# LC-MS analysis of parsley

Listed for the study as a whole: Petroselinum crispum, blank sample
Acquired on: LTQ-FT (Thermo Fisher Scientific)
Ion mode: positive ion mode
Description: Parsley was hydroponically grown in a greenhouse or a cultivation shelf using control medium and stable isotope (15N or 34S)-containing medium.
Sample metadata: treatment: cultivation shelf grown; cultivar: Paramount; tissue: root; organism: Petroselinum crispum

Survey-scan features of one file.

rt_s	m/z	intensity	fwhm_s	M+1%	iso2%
302	614.316	5.0e4	6	-	-
302	552.886	4.5e4	6	-	-
302	691.103	4.2e4	11	-	-
302	562.953	3.3e4	8	-	-
302	843.097	3.3e4	8	-	-
302	964.826	3.3e4	8	-	-
302	517.718	3.3e4	8	-	-
302	962.245	3.0e4	8	-	-
302	750.205	3.0e4	8	-	-
558	614.317	2.9e4	10	-	-
563	1105.726	2.9e4	11	-	-
566	691.066	1.0e5	18	-	-
566	614.269	3.4e4	33	-	-
566	460.720	3.4e4	8	-	-
568	242.000	1.4e5	11	-	-
570	267.013	1.2e5	15	-	-
572	192.061	6.9e4	11	-	-
572	502.589	5.7e4	13	-	-
572	394.897	4.9e4	12	-	-
572	425.272	3.4e4	9	-	-
572	368.572	3.2e4	22	-	-
572	460.708	3.1e4	11	-	-
572	672.577	3.0e4	11	-	-
574	611.889	3.6e4	25	-	-
575	682.906	4.9e4	12	-	-
577	192.061	9.9e4	26	-	-
577	789.786	7.5e4	23	-	-
577	394.903	7.5e4	23	-	-
577	1105.680	5.6e4	12	-	-
577	368.576	5.5e4	14	-	-
577	460.718	5.4e4	14	-	-
577	327.985	4.4e4	21	-	-
577	824.879	4.0e4	22	-	-
577	652.914	3.0e4	19	-	-
579	400.938	6.0e4	21	-	-
579	610.888	4.5e4	18	-	-
581	425.293	6.9e4	20	-	-
581	568.928	4.3e4	12	-	-
581	351.001	3.4e4	23	-	-
582	1105.716	8.4e4	13	-	-
582	690.217	3.4e4	18	-	-
582	310.975	2.9e4	25	-	-
584	502.608	1.2e5	6	-	-
584	789.811	1.1e5	11	-	-
584	197.041	7.9e4	27	-	-
584	460.727	6.6e4	22	-	-
584	921.437	6.5e4	21	-	-
584	309.974	6.2e4	18	-	-
584	681.908	5.1e4	43	-	-
584	397.957	4.0e4	6	-	-
584	739.898	3.8e4	18	-	-
584	610.421	3.3e4	10	94	-
584	564.279	3.2e4	21	-	-
584	423.947	3.1e4	23	-	-
584	554.898	3.1e4	13	-	-
585	710.905	8.1e4	29	-	-
585	396.960	3.8e4	18	-	-
585	553.431	3.8e4	30	-	-
585	359.481	3.0e4	18	-	-
587	539.932	1.3e5	36	-	-
587	491.941	5.4e4	17	-	-
587	427.950	4.7e4	43	-	-
587	459.964	3.1e4	31	-	-
588	460.737	7.7e4	16	-	-
588	368.592	6.9e4	14	-	-
588	327.985	6.5e4	11	35	60
588	425.300	6.0e4	14	-	-
588	613.887	4.4e4	32	-	-
588	267.019	4.0e4	31	-	-
588	869.843	3.7e4	16	-	-
590	1105.732	1.0e5	8	-	-
590	425.295	9.2e4	12	-	-
590	559.449	8.5e4	46	-	-
590	641.881	7.8e4	21	-	-
590	921.452	7.7e4	8	-	-
590	654.913	4.6e4	13	-	-
590	397.957	4.6e4	29	-	-
590	673.244	3.8e4	15	-	-
590	667.910	3.8e4	23	-	-
590	868.842	3.5e4	8	-	-
590	672.578	3.5e4	12	-	-
590	220.981	3.1e4	10	-	-
590	522.989	3.0e4	9	-	-
592	614.330	1.2e5	10	-	-
592	502.637	8.4e4	12	-	-
592	395.959	6.8e4	28	-	-
592	611.890	6.0e4	36	-	-
592	368.596	5.5e4	32	-	-
592	351.001	5.5e4	28	-	-
592	624.919	5.4e4	29	-	-
592	633.916	4.6e4	21	-	-
592	516.725	3.8e4	25	-	-
592	502.456	3.8e4	15	-	-
592	327.552	3.2e4	25	-	-
592	634.916	3.1e4	16	-	-
593	502.621	1.4e5	13	-	-
593	394.915	1.2e5	17	-	-
593	1382.141	1.1e5	16	-	-
593	582.894	8.7e4	36	-	-
593	540.933	7.3e4	42	-	-
